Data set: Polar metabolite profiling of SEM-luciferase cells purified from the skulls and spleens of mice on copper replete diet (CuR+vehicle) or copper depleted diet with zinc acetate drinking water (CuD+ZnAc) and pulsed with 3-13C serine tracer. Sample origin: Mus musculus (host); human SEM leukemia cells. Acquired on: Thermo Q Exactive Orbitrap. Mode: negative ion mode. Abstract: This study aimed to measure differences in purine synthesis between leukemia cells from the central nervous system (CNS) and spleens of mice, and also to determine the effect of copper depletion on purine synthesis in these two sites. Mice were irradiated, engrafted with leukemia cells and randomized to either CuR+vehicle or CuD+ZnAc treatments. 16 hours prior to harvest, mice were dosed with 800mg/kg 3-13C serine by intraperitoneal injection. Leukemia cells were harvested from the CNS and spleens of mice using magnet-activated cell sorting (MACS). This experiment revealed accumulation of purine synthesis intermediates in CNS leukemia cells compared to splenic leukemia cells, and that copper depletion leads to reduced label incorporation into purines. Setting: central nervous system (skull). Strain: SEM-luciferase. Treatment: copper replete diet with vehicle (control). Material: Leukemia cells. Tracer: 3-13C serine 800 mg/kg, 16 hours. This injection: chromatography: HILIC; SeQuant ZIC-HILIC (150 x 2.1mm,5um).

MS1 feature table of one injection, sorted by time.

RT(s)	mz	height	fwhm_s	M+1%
104	323.170	2.7e5	36	-
104	286.920	2.4e5	10	-
104	898.621	2.2e5	7	-
104	318.981	2.0e5	6	-
104	155.072	1.5e5	16	-
106	538.156	3.6e6	29	36
106	868.578	2.0e6	62	60
106	309.281	1.7e6	14	30
106	843.567	1.4e6	33	-
106	327.234	8.5e5	11	33
106	369.982	8.3e5	9	-
106	740.527	5.9e5	36	-
106	554.134	5.0e5	18	-
106	352.287	4.2e5	14	-
106	555.276	3.6e5	13	-
106	326.271	3.5e5	6	-
106	353.217	2.6e5	12	-
106	289.025	2.5e5	13	-
106	353.202	2.4e5	13	-
106	699.501	2.4e5	13	-
106	182.989	1.8e5	11	-
107	447.136	6.6e5	17	-
107	268.984	6.3e5	8	-
107	743.547	5.1e5	60	-
107	368.573	4.9e5	28	-
107	422.768	4.4e5	26	-
107	305.020	4.2e5	25	-
107	522.954	4.0e5	15	-
107	333.281	3.1e5	6	-
107	804.581	2.9e5	22	-
107	254.221	2.7e5	11	-
107	671.469	2.5e5	10	-
107	312.974	2.5e5	5	-
107	254.250	2.2e5	7	-
107	116.935	1.9e5	13	-
108	265.030	3.1e6	29	-
108	251.097	2.1e6	15	-
108	844.578	2.0e6	61	53
108	506.980	1.8e6	29	24
108	391.026	1.8e6	19	27
108	420.035	1.4e6	29	-
108	279.161	1.3e6	9	-
108	260.993	1.1e6	30	-
108	367.266	1.1e6	14	37
108	297.245	1.0e6	36	-
108	185.969	9.2e5	33	-
108	866.562	9.0e5	38	-
108	822.583	8.6e5	24	-
108	388.062	6.3e5	15	-
108	105.751	6.2e5	28	-
108	334.003	6.0e5	19	-
108	303.234	5.5e5	30	-
108	94.754	4.9e5	28	-
108	423.230	4.8e5	21	-
108	154.996	4.6e5	16	-
108	486.997	3.8e5	18	-
108	404.119	3.0e5	14	-
108	317.144	2.8e5	9	-
108	278.984	2.4e5	11	-
108	225.011	2.4e5	13	-
109	846.594	3.5e6	70	-
109	818.561	2.3e6	61	-
109	849.007	2.0e6	17	39
109	275.980	1.7e6	29	-
109	352.972	1.5e6	26	17
109	764.530	1.1e6	26	-
109	416.949	1.0e6	32	-
109	269.249	8.9e5	20	-
109	277.182	8.7e5	26	-
109	135.030	8.2e5	5	-
109	148.052	5.2e5	16	-
109	410.980	5.2e5	22	-
109	341.062	5.0e5	26	-
109	282.281	4.6e5	16	-
109	311.224	4.3e5	10	-
109	214.001	4.2e5	25	-
109	481.248	4.1e5	9	-
109	195.140	4.1e5	22	-
109	277.992	3.6e5	10	-
109	170.996	2.8e5	10	-
109	815.033	2.6e5	7	-
110	423.028	2.5e6	29	-
110	763.568	2.0e6	28	49
110	253.218	1.5e6	17	-
110	180.013	1.4e6	28	-
110	279.234	1.3e6	16	-
110	239.130	1.3e6	15	-
110	423.036	8.6e5	10	-
110	271.229	8.0e5	31	28
110	236.106	5.8e5	24	-
110	193.160	5.4e5	15	-
110	896.607	5.0e5	20	-
110	299.260	4.9e5	31	-
110	394.008	4.2e5	33	-
110	235.171	3.7e5	23	-
110	182.029	3.7e5	23	-
110	94.114	2.8e5	14	-
110	94.113	2.7e5	13	-
110	390.241	2.7e5	9	-
110	214.146	2.4e5	16	-
